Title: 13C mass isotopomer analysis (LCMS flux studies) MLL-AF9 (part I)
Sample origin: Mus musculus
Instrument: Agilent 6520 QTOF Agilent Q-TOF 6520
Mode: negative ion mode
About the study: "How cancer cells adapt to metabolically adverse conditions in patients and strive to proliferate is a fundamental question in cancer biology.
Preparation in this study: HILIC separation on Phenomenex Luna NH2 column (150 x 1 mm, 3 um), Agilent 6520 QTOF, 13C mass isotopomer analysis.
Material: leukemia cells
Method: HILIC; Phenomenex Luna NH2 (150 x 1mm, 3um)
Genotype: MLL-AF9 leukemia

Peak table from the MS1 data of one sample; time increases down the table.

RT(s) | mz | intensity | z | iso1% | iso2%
911 | 253.912 | 1.8e3 | - | - | -
911 | 235.180 | 1.8e3 | - | - | -
911 | 310.984 | 1.5e3 | - | - | -
911 | 645.014 | 1.3e3 | - | - | -
911 | 603.000 | 1.3e3 | - | - | -
912 | 323.027 | 4.3e3 | 1 | 23 | -
912 | 618.085 | 3.6e3 | 1 | 37 | 24
912 | 254.910 | 2.0e3 | - | - | -
912 | 643.023 | 1.4e3 | - | - | -
912 | 917.921 | 1.3e3 | - | - | -
913 | 404.042 | 4.7e3 | - | - | -
913 | 522.041 | 2.6e3 | - | - | -
913 | 524.047 | 1.9e3 | - | - | -
914 | 216.908 | 5.3e3 | - | - | -
914 | 194.926 | 4.6e3 | - | - | -
914 | 156.925 | 4.4e3 | - | - | -
914 | 176.931 | 3.3e3 | - | - | -
914 | 212.961 | 2.9e3 | - | - | -
914 | 175.936 | 2.4e3 | - | - | -
914 | 118.940 | 1.3e3 | - | - | -
915 | 268.971 | 3.3e3 | - | - | -
915 | 523.048 | 2.7e3 | - | - | -
915 | 343.016 | 1.2e3 | - | - | -
916 | 398.014 | 2.4e3 | - | - | -
916 | 349.053 | 1.8e3 | - | - | -
916 | 480.068 | 1.5e3 | - | - | -
916 | 232.021 | 1.2e3 | - | - | -
917 | 386.997 | 4.9e3 | 1 | 21 | -
917 | 210.997 | 3.6e3 | - | - | -
917 | 358.993 | 3.2e3 | - | - | -
917 | 419.015 | 2.8e3 | - | - | -
917 | 138.979 | 2.5e3 | - | - | -
917 | 306.988 | 2.2e3 | - | - | -
917 | 243.023 | 1.8e3 | - | - | -
917 | 173.100 | 1.6e3 | - | - | -
917 | 401.023 | 1.5e3 | - | - | -
917 | 431.036 | 1.2e3 | - | - | -
918 | 319.041 | 4.7e3 | - | - | -
918 | 321.047 | 4.6e3 | - | - | -
918 | 197.958 | 1.9e3 | - | - | -
918 | 399.022 | 1.8e3 | - | - | -
918 | 405.034 | 1.6e3 | - | - | -
918 | 384.972 | 1.5e3 | - | - | -
918 | 367.004 | 1.5e3 | - | - | -
918 | 346.987 | 1.4e3 | - | - | -
918 | 357.998 | 1.2e3 | - | - | -
919 | 366.926 | 4.0e3 | 1 | 28 | 23
919 | 263.027 | 3.5e3 | - | - | -
919 | 286.967 | 2.8e3 | - | - | -
919 | 304.060 | 1.8e3 | - | - | -
919 | 336.997 | 1.8e3 | - | - | -
919 | 305.050 | 1.6e3 | - | - | -
919 | 314.965 | 1.5e3 | - | - | -
919 | 146.043 | 1.3e3 | - | - | -
920 | 481.050 | 2.3e3 | - | - | -
920 | 78.959 | 1.7e3 | - | - | -
920 | 171.137 | 1.6e3 | - | - | -
920 | 675.313 | 1.5e3 | 2 | 60 | -
920 | 260.920 | 1.3e3 | - | - | -
921 | 198.998 | 3.0e3 | - | - | -
921 | 197.955 | 2.3e3 | - | - | -
921 | 834.528 | 1.5e3 | - | - | -
921 | 292.045 | 1.4e3 | - | - | -
922 | 316.978 | 4.4e3 | - | - | -
922 | 318.982 | 3.2e3 | - | - | -
922 | 354.051 | 1.7e3 | - | - | -
922 | 173.956 | 1.7e3 | - | - | -
922 | 635.251 | 1.3e3 | - | - | -
922 | 332.921 | 1.3e3 | - | - | -
923 | 275.088 | 5.7e3 | - | - | -
923 | 318.985 | 3.2e3 | - | - | -
923 | 168.989 | 2.5e3 | - | - | -
923 | 521.087 | 1.5e3 | - | - | -
923 | 470.142 | 1.5e3 | - | - | -
923 | 195.029 | 1.3e3 | - | - | -
924 | 1079.529 | 5.1e3 | 2 | 109 | -
924 | 719.350 | 2.8e3 | 3 | 123 | -
924 | 200.986 | 2.3e3 | - | - | -
924 | 519.105 | 2.2e3 | 1 | 43 | -
924 | 271.155 | 2.0e3 | - | - | -
924 | 234.921 | 1.9e3 | - | - | -
924 | 582.071 | 1.8e3 | - | - | -
924 | 173.102 | 1.6e3 | - | - | -
924 | 318.077 | 1.2e3 | - | - | -
924 | 320.986 | 1.2e3 | - | - | -
925 | 380.001 | 4.7e3 | - | - | -
925 | 207.069 | 2.8e3 | - | - | -
925 | 338.061 | 2.4e3 | - | - | -
925 | 233.924 | 1.6e3 | - | - | -
925 | 584.076 | 1.5e3 | - | - | -
925 | 241.056 | 1.4e3 | - | - | -
925 | 294.049 | 1.3e3 | - | - | -
926 | 400.021 | 2.2e3 | - | - | -
926 | 583.059 | 1.8e3 | - | - | -
926 | 179.034 | 1.6e3 | - | - | -
926 | 431.056 | 1.5e3 | - | - | -
927 | 135.044 | 1.8e3 | - | - | -
927 | 122.030 | 1.7e3 | - | - | -
927 | 609.769 | 1.6e3 | 2 | 85 | -
928 | 646.080 | 4.1e3 | - | - | -
928 | 330.061 | 2.1e3 | - | - | -
928 | 271.098 | 1.3e3 | - | - | -
929 | 280.022 | 3.3e3 | 1 | 20 | -
929 | 669.096 | 3.3e3 | - | - | -
929 | 150.979 | 2.1e3 | - | - | -
929 | 345.009 | 2.0e3 | - | - | -
929 | 650.079 | 1.8e3 | - | - | -
929 | 606.080 | 1.3e3 | - | - | -
929 | 707.036 | 1.2e3 | - | - | -
930 | 692.072 | 4.7e3 | - | - | -
930 | 493.025 | 3.7e3 | - | - | -
930 | 630.110 | 3.1e3 | 1 | 40 | 21
931 | 324.944 | 2.9e3 | 1 | 27 | -
931 | 674.102 | 2.0e3 | - | - | -
931 | 246.966 | 1.9e3 | - | - | -
931 | 730.062 | 1.7e3 | - | - | -
931 | 291.081 | 1.3e3 | - | - | -
931 | 675.119 | 1.2e3 | - | - | -
931 | 495.030 | 1.2e3 | - | - | -
932 | 174.949 | 2.6e3 | - | - | -
932 | 450.030 | 1.6e3 | 1 | 28 | -
932 | 731.070 | 1.4e3 | - | - | -
932 | 192.989 | 1.3e3 | - | - | -
932 | 481.988 | 1.2e3 | 1 | 51 | -
933 | 134.045 | 5.7e3 | - | - | -
933 | 516.051 | 4.1e3 | - | - | -
933 | 697.132 | 2.5e3 | - | - | -
933 | 1040.177 | 2.3e3 | - | - | -
933 | 1019.254 | 2.2e3 | 1 | 41 | -
933 | 428.050 | 1.7e3 | - | - | -
933 | 753.082 | 1.6e3 | - | - | -
933 | 579.987 | 1.4e3 | 1 | 43 | -
933 | 1062.158 | 1.3e3 | - | - | -
934 | 653.139 | 3.8e3 | - | - | -
934 | 509.121 | 2.6e3 | 2 | 37 | -
934 | 368.036 | 2.4e3 | - | - | -
934 | 419.988 | 2.4e3 | - | - | -
934 | 463.970 | 1.7e3 | - | - | -
934 | 465.161 | 1.4e3 | - | - | -
935 | 728.341 | 1.4e3 | 2 | 52 | -
935 | 668.790 | 1.4e3 | 2 | 85 | -
936 | 115.003 | 4.1e3 | - | - | -
936 | 948.400 | 3.7e3 | 1 | 52 | -
936 | 461.973 | 2.3e3 | - | - | -
937 | 218.016 | 2.1e3 | - | - | -
937 | 148.990 | 1.9e3 | - | - | -
937 | 238.022 | 1.5e3 | - | - | -
938 | 120.013 | 1.8e3 | - | - | -
938 | 1104.545 | 1.3e3 | - | - | -
939 | 423.027 | 1.7e3 | - | - | -
939 | 601.317 | 1.5e3 | - | - | -
941 | 443.130 | 3.8e3 | 1 | 30 | 17
941 | 521.109 | 1.9e3 | 1 | 39 | -
941 | 816.382 | 1.9e3 | - | - | -
941 | 520.110 | 1.4e3 | - | - | -
941 | 529.290 | 1.2e3 | - | - | -
942 | 247.040 | 5.3e3 | - | - | -
942 | 458.184 | 3.3e3 | 1 | 30 | -
942 | 85.029 | 1.9e3 | - | - | -
942 | 272.021 | 1.7e3 | - | - | -
943 | 210.930 | 4.3e3 | - | - | -
943 | 1015.444 | 1.5e3 | 1 | 51 | 42
943 | 817.370 | 1.4e3 | - | - | -
945 | 519.109 | 3.0e3 | - | - | -
945 | 288.909 | 2.4e3 | - | - | -
945 | 345.090 | 2.1e3 | - | - | -
945 | 328.056 | 2.1e3 | - | - | -
945 | 617.239 | 1.8e3 | - | - | -
945 | 162.838 | 1.8e3 | - | - | -
945 | 214.913 | 1.4e3 | - | - | -
945 | 329.921 | 1.2e3 | - | - | -
945 | 136.889 | 1.2e3 | - | - | -
946 | 286.910 | 4.1e3 | - | - | -
946 | 160.841 | 1.8e3 | - | - | -
946 | 470.254 | 1.6e3 | - | - | -
946 | 626.050 | 1.3e3 | - | - | -
946 | 821.372 | 1.2e3 | 1 | 53 | -
947 | 810.734 | 4.3e3 | 3 | 157 | -
947 | 195.032 | 1.4e3 | - | - | -
947 | 465.154 | 1.3e3 | - | - | -
947 | 313.906 | 1.3e3 | - | - | -
947 | 199.803 | 1.2e3 | - | - | -
947 | 331.917 | 1.2e3 | - | - | -
948 | 257.924 | 3.5e3 | - | - | -
948 | 134.864 | 2.4e3 | - | - | -
948 | 487.279 | 2.2e3 | - | - | -
948 | 578.232 | 2.2e3 | 2 | 52 | -
948 | 314.904 | 2.2e3 | 1 | 16 | -
948 | 276.930 | 2.2e3 | 1 | 19 | -
948 | 529.286 | 1.2e3 | - | - | -
948 | 311.912 | 1.2e3 | - | - | -
949 | 271.156 | 1.7e3 | - | - | -
949 | 1157.476 | 1.3e3 | 1 | 71 | -
949 | 489.268 | 1.2e3 | 1 | 41 | -
950 | 336.897 | 2.9e3 | - | - | -
950 | 332.915 | 2.3e3 | - | - | -
950 | 442.133 | 2.3e3 | - | - | -
950 | 635.245 | 2.2e3 | - | - | -
950 | 554.122 | 2.0e3 | - | - | -
950 | 515.281 | 1.3e3 | - | - | -
